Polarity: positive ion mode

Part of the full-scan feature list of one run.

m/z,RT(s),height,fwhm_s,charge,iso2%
223.169,1380,1.7e4,56,-,-
174.149,1380,1.7e4,85,-,-
153.127,1380,1.7e4,214,-,-
225.184,1380,1.6e4,13,-,-
241.179,1380,1.6e4,37,-,-
313.143,1381,2.6e5,52,1,-
237.196,1381,1.7e5,14,1,-
156.138,1381,1.4e5,124,-,-
183.078,1381,1.0e5,127,-,-
358.201,1381,8.7e4,14,1,-
238.180,1381,7.5e4,11,-,-
165.102,1381,6.3e4,27,-,-
196.133,1381,6.1e4,72,-,-
118.065,1381,5.9e4,44,-,-
180.138,1381,5.6e4,31,-,-
168.138,1381,5.3e4,55,-,-
209.165,1381,5.3e4,14,-,-
182.154,1381,5.0e4,19,-,-
91.055,1381,4.9e4,15,-,-
249.206,1381,4.8e4,94,-,-
164.107,1381,4.6e4,35,-,-
173.165,1381,4.6e4,15,-,-
291.242,1381,4.5e4,8,-,-
192.138,1381,4.4e4,76,-,-
262.164,1381,4.3e4,28,-,-
209.153,1381,3.9e4,26,-,-
115.123,1381,3.8e4,19,-,-
117.070,1381,3.6e4,15,-,-
210.185,1381,3.6e4,17,-,-
127.112,1381,3.5e4,36,-,-
226.083,1381,3.4e4,9,-,-
124.112,1381,3.3e4,32,-,-
224.201,1381,3.2e4,12,-,-
125.060,1381,3.2e4,92,-,-
151.112,1381,3.1e4,38,-,-
169.122,1381,3.0e4,63,-,-
182.118,1381,2.9e4,21,-,-
235.180,1381,2.9e4,14,-,-
243.149,1381,2.6e4,12,-,-
149.132,1381,2.5e4,22,-,-
